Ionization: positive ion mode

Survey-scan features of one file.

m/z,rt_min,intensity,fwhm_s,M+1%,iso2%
256.913,15.08,2.2e1,4,-,-
553.516,15.08,1.5e1,6,-,-
736.415,15.09,6.7e1,5,-,-
223.984,15.09,4.5e1,14,-,-
103.965,15.09,1.7e1,10,-,-
971.537,15.09,1.3e1,4,-,-
308.284,15.09,6.8e1,5,30,-
611.424,15.09,3.8e1,7,-,-
512.487,15.09,2.8e1,7,-,-
535.460,15.09,1.9e1,6,-,-
167.987,15.09,1.9e1,6,-,-
124.967,15.09,1.8e1,10,-,-
385.177,15.09,1.8e1,5,-,-
674.599,15.09,1.7e1,4,-,-
291.261,15.09,1.5e1,5,-,-
433.222,15.09,1.4e1,2,-,-
975.478,15.10,6.9e1,9,66,-
144.985,15.10,4.8e1,14,-,-
529.219,15.10,3.8e1,9,-,-
245.882,15.10,3.6e1,4,-,-
622.586,15.10,3.4e1,3,61,-
728.429,15.10,1.7e1,4,-,-
523.479,15.10,1.6e1,5,-,-
733.395,15.11,5.8e1,5,-,-
637.593,15.11,1.6e1,15,-,-
629.135,15.11,1.6e1,4,-,-
547.474,15.11,1.5e1,6,-,-
594.558,15.12,4.2e1,10,-,-
550.505,15.12,3.7e1,5,-,-
554.401,15.12,2.8e1,5,-,-
189.993,15.12,1.4e1,3,-,-
524.483,15.13,4.8e1,12,-,-
552.511,15.13,4.8e1,11,32,-
568.538,15.13,3.2e1,10,-,-
526.496,15.13,2.9e1,3,-,-
313.893,15.13,2.8e1,5,-,-
646.575,15.13,2.2e1,3,-,-
528.510,15.13,2.1e1,4,-,-
273.160,15.13,1.6e1,4,-,-
592.545,15.14,4.1e1,8,-,-
580.172,15.14,3.4e1,4,-,-
574.493,15.14,3.4e1,4,-,-
508.451,15.14,3.4e1,11,-,-
186.979,15.15,7.2e1,10,-,-
165.991,15.15,4.9e1,29,-,-
101.970,15.15,1.3e1,8,-,-
562.497,15.15,5.0e1,5,-,-
101.015,15.15,3.9e1,36,-,-
580.529,15.15,3.6e1,4,-,-
117.967,15.15,3.4e1,6,-,-
506.433,15.15,3.1e1,6,-,-
494.787,15.15,2.4e1,4,-,-
607.543,15.15,2.2e1,8,-,-
666.610,15.15,1.8e1,4,-,-
620.569,15.16,3.8e1,4,-,-
575.505,15.16,3.1e1,4,-,-
599.383,15.16,2.8e1,5,-,-
449.240,15.16,2.6e1,5,-,-
715.157,15.16,2.0e1,4,-,-
583.565,15.16,1.8e1,4,-,-
621.560,15.16,1.8e1,6,-,-
561.491,15.16,1.7e1,7,-,-
113.521,15.16,1.7e1,12,-,-
185.984,15.16,1.3e1,6,-,-
631.553,15.16,1.3e1,4,-,-
243.880,15.17,7.2e1,12,-,-
634.580,15.17,4.2e1,13,-,-
498.475,15.17,2.2e1,3,-,-
102.513,15.17,1.4e1,15,-,-
223.982,15.18,6.0e1,6,-,-
578.520,15.18,4.4e1,15,47,-
540.506,15.18,3.8e1,5,-,-
114.020,15.19,2.8e1,43,-,-
601.374,15.19,2.1e1,4,-,-
591.522,15.19,1.9e1,4,-,-
577.521,15.19,1.8e1,3,-,-
142.992,15.20,4.3e1,13,-,-
505.222,15.20,3.6e1,13,-,-
482.440,15.20,2.6e1,7,-,-
567.524,15.20,2.5e1,9,-,-
579.538,15.20,2.2e1,4,-,-
619.555,15.20,2.1e1,9,-,-
580.186,15.20,1.9e1,3,-,-
653.629,15.20,1.5e1,6,-,-
524.491,15.20,4.7e1,8,-,-
651.620,15.20,1.7e1,7,-,-
564.504,15.21,5.1e1,5,-,-
144.982,15.21,4.8e1,6,-,-
453.760,15.21,4.2e1,3,-,-
540.516,15.21,4.1e1,9,-,-
529.224,15.21,2.3e1,5,-,-
241.880,15.21,2.2e1,7,-,-
338.328,15.21,2.0e1,7,-,-
824.500,15.22,5.2e1,7,-,-
548.487,15.22,4.9e1,5,-,-
620.574,15.22,4.4e1,4,-,-
580.537,15.22,3.9e1,4,-,-
646.590,15.22,3.1e1,3,-,-
532.455,15.22,3.1e1,7,-,-
146.982,15.22,2.8e1,11,-,-
642.561,15.22,1.9e1,6,-,-
468.427,15.22,1.7e1,5,-,-
604.530,15.23,4.4e1,7,-,-
608.565,15.23,4.3e1,8,-,-
512.488,15.23,3.5e1,5,-,-
628.522,15.23,2.5e1,4,-,-
553.522,15.23,2.4e1,5,-,-
658.579,15.23,2.2e1,6,-,-
677.423,15.23,1.8e1,2,-,-
432.198,15.23,1.6e1,5,-,-
338.334,15.23,1.4e1,5,-,-
245.879,15.24,3.8e1,3,-,-
284.898,15.24,3.6e1,9,-,-
520.456,15.24,3.5e1,11,-,-
824.477,15.25,4.6e1,8,-,-
494.425,15.25,3.2e1,4,-,-
825.493,15.25,3.0e1,5,-,-
672.592,15.25,2.5e1,5,-,-
688.633,15.25,2.1e1,4,-,-
313.899,15.25,2.1e1,5,-,-
510.360,15.25,1.6e1,3,-,-
471.302,15.26,7.4e1,11,-,-
100.017,15.26,6.5e1,39,-,-
536.484,15.26,4.5e1,4,-,-
245.874,15.26,3.7e1,12,-,-
586.493,15.26,2.7e1,4,-,-
428.285,15.26,1.6e1,2,-,-
541.520,15.26,1.5e1,4,-,-
603.526,15.26,2.0e1,5,-,-
186.977,15.27,6.1e1,11,-,-
101.512,15.27,4.5e1,26,-,-
596.570,15.27,3.8e1,3,-,-
551.495,15.27,3.0e1,4,-,-
652.632,15.27,2.3e1,6,-,-
559.329,15.28,2.3e1,4,-,-
698.610,15.28,1.6e1,7,-,-
393.191,15.29,4.7e1,6,-,-
560.487,15.29,3.8e1,6,-,-
650.613,15.29,3.3e1,13,-,-
616.540,15.29,3.1e1,10,-,-
537.486,15.29,2.8e1,3,-,-
715.148,15.29,1.9e1,6,-,-
504.424,15.29,1.5e1,5,-,-
631.540,15.29,1.3e1,5,-,-
594.555,15.30,5.5e1,3,-,-
145.962,15.30,4.8e1,3,-,-
574.496,15.30,4.2e1,10,-,-
113.969,15.30,3.9e1,23,-,-
241.882,15.30,2.6e1,6,-,-
523.469,15.30,2.4e1,8,-,-
581.534,15.30,1.8e1,6,-,-
691.621,15.30,1.7e1,5,-,-
559.099,15.31,5.2e1,5,-,-
110.023,15.31,4.8e1,37,-,-
512.483,15.31,3.6e1,6,-,-
492.425,15.31,2.9e1,2,-,-
579.519,15.31,2.9e1,5,-,-
482.443,15.31,2.9e1,20,-,-
550.492,15.31,6.1e1,7,-,-
265.241,15.31,3.4e1,4,-,-
648.604,15.31,3.0e1,4,-,-
549.490,15.31,2.8e1,8,-,-
525.496,15.31,2.2e1,6,-,-
103.965,15.31,2.2e1,6,-,-
659.588,15.31,1.6e1,5,-,-
243.880,15.32,7.1e1,4,-,-
496.461,15.32,3.3e1,3,-,-
551.507,15.32,2.6e1,3,-,-
569.551,15.32,1.9e1,3,-,-
564.515,15.33,4.6e1,6,-,-
646.582,15.33,4.1e1,3,-,-
494.441,15.33,3.5e1,11,-,-
577.517,15.33,3.0e1,4,-,-
828.476,15.33,2.8e1,5,-,-
676.625,15.33,2.6e1,9,-,-
674.619,15.33,2.6e1,4,-,-
484.453,15.33,2.4e1,13,-,-
609.571,15.33,2.2e1,11,-,-
653.549,15.33,1.8e1,5,-,-
600.384,15.34,4.9e1,7,-,-
313.265,15.34,4.4e1,4,-,-
142.991,15.34,4.1e1,13,-,-
662.605,15.34,3.4e1,8,-,-
539.502,15.34,2.9e1,7,-,-
586.491,15.34,2.8e1,4,-,-
117.964,15.34,2.6e1,12,-,-
690.629,15.34,2.4e1,4,-,-
617.384,15.34,2.2e1,5,-,-
591.523,15.34,2.0e1,5,-,-
603.499,15.34,1.9e1,4,-,-
450.352,15.34,1.5e1,4,-,-
144.983,15.35,5.7e1,5,-,-
588.502,15.35,3.5e1,5,-,-
100.965,15.35,2.7e1,7,-,-
146.979,15.35,2.5e1,9,-,-
519.438,15.35,1.6e1,5,-,-
427.283,15.36,6.5e1,10,-,-
562.490,15.36,5.4e1,9,-,-
580.539,15.36,4.8e1,9,-,-
610.569,15.36,4.1e1,8,-,-
284.902,15.36,4.1e1,7,-,-
138.981,15.36,3.8e1,9,-,-
644.559,15.36,2.9e1,14,-,-
605.545,15.36,2.1e1,6,-,-
688.634,15.36,2.0e1,4,-,-
185.986,15.36,1.4e1,4,-,-
243.879,15.37,5.9e1,6,-,-
536.485,15.37,4.8e1,3,-,-
495.452,15.37,1.8e1,6,-,-
156.988,15.37,1.6e1,4,-,-
566.532,15.37,5.3e1,8,-,-
608.575,15.37,5.0e1,8,-,-
245.870,15.37,3.0e1,6,-,-
544.451,15.37,2.2e1,4,-,-
617.529,15.37,1.9e1,5,-,-
541.530,15.37,1.8e1,4,-,-
286.895,15.37,1.8e1,9,-,-
301.141,15.37,1.7e1,3,-,-
700.630,15.37,1.6e1,3,-,-
167.985,15.37,1.5e1,6,-,-
510.466,15.38,5.7e1,3,-,-
578.530,15.38,5.1e1,15,-,-
560.474,15.38,3.8e1,4,-,-
644.572,15.38,3.1e1,4,-,-
561.480,15.38,2.7e1,4,-,-
103.962,15.38,2.1e1,8,-,-
522.473,15.39,5.4e1,7,-,-
546.469,15.39,4.3e1,7,-,-
596.571,15.39,4.2e1,6,-,-
284.896,15.39,3.3e1,5,-,-
494.781,15.39,2.3e1,5,-,-
606.559,15.40,4.8e1,4,-,-
590.524,15.40,4.7e1,14,-,-
623.589,15.40,3.2e1,8,-,-
496.453,15.40,3.2e1,9,-,-
670.591,15.40,2.2e1,4,-,-
663.606,15.40,2.1e1,3,-,-
244.878,15.40,1.5e1,7,-,-
185.993,15.40,1.3e1,5,-,-
137.969,15.40,1.3e1,3,-,-
144.986,15.41,6.0e1,35,-,-
594.563,15.41,5.3e1,5,-,-
634.581,15.41,4.4e1,9,53,-
512.491,15.41,3.6e1,7,-,-
551.499,15.41,3.4e1,4,-,-
549.486,15.41,2.9e1,15,-,-
532.456,15.41,2.5e1,6,-,-
665.613,15.41,1.9e1,4,-,-
554.530,15.42,4.6e1,10,-,-
610.584,15.42,4.3e1,4,-,-
602.535,15.42,4.2e1,3,-,-
567.536,15.42,2.9e1,4,-,-
609.552,15.42,2.7e1,4,-,-
481.424,15.42,1.3e1,3,-,-
536.491,15.42,5.9e1,5,-,-
632.559,15.42,4.7e1,8,-,-
574.486,15.42,4.4e1,5,-,-
587.492,15.42,2.6e1,11,-,-
528.513,15.42,2.2e1,4,-,-
113.521,15.42,1.8e1,3,-,-
369.279,15.43,4.3e1,6,-,-
646.582,15.43,3.8e1,5,-,-
664.630,15.43,3.4e1,4,-,-
565.519,15.43,3.0e1,16,-,-
337.262,15.43,2.8e1,8,-,-
338.335,15.43,1.7e1,6,-,-
733.393,15.44,7.4e1,8,45,-
141.988,15.44,6.9e1,5,-,-
652.611,15.44,4.5e1,3,-,-
658.581,15.44,3.2e1,6,-,-
555.533,15.44,2.5e1,4,-,-
628.518,15.44,2.2e1,4,-,-
514.497,15.44,2.2e1,7,-,-
629.530,15.44,1.6e1,4,-,-
457.198,15.44,1.5e1,3,-,-
101.512,15.45,4.1e1,15,-,-
579.523,15.45,3.1e1,5,-,-
506.441,15.45,2.8e1,6,-,-
589.514,15.45,2.2e1,5,-,-
758.525,15.45,2.0e1,8,-,-
550.499,15.46,7.3e1,21,-,-
182.964,15.46,6.6e1,19,-,-
383.256,15.46,5.6e1,12,-,-
186.973,15.46,5.6e1,4,-,-
540.512,15.46,5.2e1,11,-,-
471.304,15.46,3.6e1,7,-,-
647.596,15.46,2.9e1,4,-,-
661.594,15.46,2.0e1,9,-,-
700.631,15.46,1.6e1,3,-,-
182.967,15.47,6.7e1,4,-,-
622.584,15.47,4.6e1,19,-,-
100.963,15.47,2.6e1,2,-,-
647.584,15.47,2.3e1,7,-,-
688.628,15.47,1.9e1,5,-,-
188.980,15.47,1.8e1,5,-,-
576.515,15.48,5.4e1,14,-,-
588.507,15.48,4.6e1,4,-,-
648.606,15.48,4.0e1,7,-,-
621.574,15.48,2.5e1,5,-,-
633.573,15.48,2.2e1,6,-,-
702.637,15.48,2.0e1,6,-,-
566.522,15.48,6.0e1,9,52,-
284.898,15.48,3.3e1,10,-,-
678.645,15.48,3.3e1,6,-,-
628.539,15.48,3.2e1,8,-,-
427.271,15.48,3.2e1,6,-,-
593.546,15.48,2.8e1,4,-,-
690.638,15.48,2.6e1,4,-,-
659.577,15.48,2.2e1,7,-,-
561.481,15.48,2.2e1,10,-,-
725.386,15.48,1.5e1,4,-,-
590.532,15.49,5.2e1,4,-,-
540.503,15.49,4.4e1,4,-,-
624.585,15.49,3.8e1,5,-,-
645.572,15.49,1.6e1,3,-,-
606.551,15.50,4.7e1,3,-,-
662.605,15.50,3.4e1,4,-,-
614.519,15.50,3.4e1,4,-,-
623.576,15.50,3.0e1,8,-,-
138.978,15.50,2.9e1,9,-,-
506.434,15.50,2.6e1,14,-,-
495.259,15.50,2.5e1,3,-,-
572.486,15.50,2.5e1,8,-,-
514.517,15.50,1.7e1,4,-,-
481.284,15.50,1.5e1,2,-,-
140.995,15.51,6.5e1,2,-,-
423.292,15.51,6.5e1,4,-,-
512.479,15.51,4.2e1,7,-,-
545.330,15.51,1.4e1,4,-,-
544.447,15.51,1.4e1,3,-,-
524.481,15.53,6.1e1,24,-,-
596.572,15.53,5.0e1,6,-,-
646.585,15.53,4.3e1,3,-,-
582.565,15.53,3.7e1,4,-,-
508.453,15.53,3.3e1,3,-,-
565.524,15.53,2.8e1,3,-,-
680.654,15.53,2.6e1,4,-,-
492.423,15.53,2.0e1,5,-,-
663.622,15.53,2.0e1,4,-,-
691.645,15.53,1.6e1,3,-,-
286.900,15.53,1.3e1,4,-,-
634.581,15.53,5.9e1,7,52,-
186.979,15.53,5.3e1,18,-,-
582.555,15.53,4.5e1,4,-,-
146.983,15.53,3.0e1,26,-,-
690.624,15.53,2.1e1,3,-,-
413.239,15.53,1.8e1,5,-,-
594.551,15.54,6.3e1,4,-,-
522.470,15.54,5.1e1,6,-,-
587.482,15.54,2.6e1,5,-,-
631.566,15.54,1.9e1,8,-,-
573.474,15.54,1.7e1,12,-,-
550.496,15.55,7.7e1,4,-,-
592.544,15.55,6.5e1,6,-,-
563.495,15.55,4.1e1,8,-,-
581.548,15.55,3.9e1,4,-,-
223.983,15.55,3.5e1,4,-,-
539.497,15.55,3.1e1,8,-,-
494.436,15.55,3.0e1,14,-,-
245.873,15.55,2.2e1,4,-,-
313.896,15.55,2.0e1,7,-,-
590.522,15.56,6.2e1,10,-,-
634.589,15.56,5.1e1,10,60,-
589.509,15.56,3.2e1,5,-,-
532.455,15.56,2.8e1,4,-,-
559.341,15.56,1.8e1,3,-,-
673.598,15.56,1.7e1,5,-,-
185.982,15.56,1.3e1,4,-,-
243.878,15.57,4.9e1,11,-,-
574.492,15.57,4.8e1,16,-,-
512.489,15.57,3.8e1,3,47,-
607.554,15.57,3.1e1,6,-,-
441.285,15.57,2.8e1,5,-,-
480.406,15.57,2.3e1,5,-,-
617.538,15.57,2.1e1,7,-,-
156.995,15.57,1.7e1,8,-,-
691.630,15.57,1.5e1,4,-,-
559.437,15.57,1.5e1,6,-,-
576.507,15.58,7.1e1,7,-,-
562.498,15.58,6.7e1,16,-,-
526.497,15.58,5.2e1,9,-,-
662.598,15.58,4.4e1,8,-,-
560.478,15.58,4.3e1,13,-,-
520.449,15.58,3.7e1,12,-,-
498.469,15.58,3.5e1,12,-,-
621.555,15.58,3.4e1,5,-,-
704.651,15.58,2.4e1,8,-,-
633.376,15.59,6.0e1,6,-,-
654.557,15.59,2.1e1,3,-,-
649.618,15.59,1.8e1,3,-,-
677.618,15.59,1.6e1,5,-,-
694.606,15.59,1.5e1,4,-,-
478.406,15.59,1.4e1,5,-,-
969.494,15.59,1.3e1,6,-,-
540.520,15.59,6.3e1,4,-,-
338.330,15.59,4.8e1,7,-,-
553.515,15.59,4.1e1,13,-,-
644.572,15.59,3.0e1,5,-,-
113.969,15.59,2.6e1,11,-,-
492.414,15.59,2.1e1,4,-,-
